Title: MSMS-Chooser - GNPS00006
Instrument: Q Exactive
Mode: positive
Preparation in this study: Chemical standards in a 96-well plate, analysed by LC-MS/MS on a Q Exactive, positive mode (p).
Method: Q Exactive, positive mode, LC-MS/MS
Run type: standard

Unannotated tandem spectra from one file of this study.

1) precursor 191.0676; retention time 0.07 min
56.0504 (14)
84.9604 (18)
91.9434 (10)
92.9409 (12)
102.0556 (7)
104.9583 (9)
118.9541 (32)
119.9515 (47)
130.9737 (4)
148.0002 (13)
164.9594 (63)
165.9569 (100)
176.9792 (21)

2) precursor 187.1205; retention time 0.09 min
55.9568 (5)
56.9656 (12)
70.0659 (10)
84.9604 (61)
114.8776 (6)
175.0016 (100)
176.9810 (31)
187.1208 (75)

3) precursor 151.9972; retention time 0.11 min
56.0504 (100)
58.0661 (3)
95.0862 (3)
107.9603 (13)
108.9556 (78)
109.1017 (4)
124.0760 (4)
151.9975 (3)

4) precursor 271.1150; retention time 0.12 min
57.0708 (16)
62.9739 (14)
70.0658 (19)
75.9286 (15)
84.9603 (17)
98.8678 (18)
123.0419 (37)
125.0214 (26)
137.0574 (22)
171.1261 (26)
186.2221 (38)
197.0790 (71)
219.0742 (15)
257.2804 (17)
271.1155 (100)

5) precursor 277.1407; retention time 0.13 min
57.9175 (3)
61.9441 (3)
74.9148 (3)
83.0536 (3)
96.9397 (3)
117.8838 (4)
149.0239 (3)
204.2228 (4)
210.9595 (3)
219.0997 (4)
221.1189 (4)
235.1699 (9)
252.9444 (5)
262.9291 (8)
277.1414 (100)

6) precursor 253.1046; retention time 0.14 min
54.8929 (9)
71.9836 (10)
84.9606 (24)
90.8641 (9)
123.0421 (47)
150.0979 (11)
186.1559 (13)
195.0999 (25)
196.0400 (11)
206.9291 (20)
207.0336 (11)
224.9400 (16)
253.1054 (100)

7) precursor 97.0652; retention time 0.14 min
55.9353 (15)
55.9462 (4)
56.9431 (54)
69.0707 (3)
72.9379 (100)
79.0549 (5)
90.9483 (18)
97.0654 (40)

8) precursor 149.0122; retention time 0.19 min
56.9657 (3)
62.9825 (3)
65.0394 (6)
84.9604 (100)
93.0342 (4)
93.0704 (4)
102.9708 (16)
105.9635 (6)
107.0860 (5)
120.9813 (5)
121.0288 (26)
121.1015 (5)

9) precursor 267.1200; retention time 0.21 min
53.9773 (3)
55.9624 (3)
67.0520 (4)
70.0658 (3)
84.9604 (8)
86.0478 (4)
112.1474 (4)
123.0422 (7)
169.0477 (5)
179.1045 (11)
189.9863 (4)
193.8598 (5)
195.9176 (4)
198.1478 (4)
209.0789 (22)
267.1207 (100)

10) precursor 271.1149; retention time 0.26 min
50.9965 (19)
84.9604 (52)
85.9559 (24)
123.0421 (54)
150.8620 (27)
197.0787 (96)
209.9611 (29)
237.8892 (28)
257.1067 (27)
271.1157 (100)

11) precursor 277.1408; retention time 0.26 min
57.0707 (4)
66.9418 (2)
130.1714 (5)
150.0692 (4)
190.0890 (4)
224.9151 (3)
262.9286 (12)
277.1413 (100)

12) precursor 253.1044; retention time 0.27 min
59.0896 (7)
84.9604 (18)
88.9430 (6)
123.0419 (20)
147.0988 (7)
182.2222 (7)
195.1000 (16)
206.9289 (7)
224.9404 (8)
235.1318 (11)
253.1048 (100)

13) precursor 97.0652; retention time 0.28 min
55.9353 (15)
55.9462 (6)
56.9431 (50)
69.0706 (5)
72.9379 (100)
79.0549 (5)
90.9483 (20)
97.0654 (42)
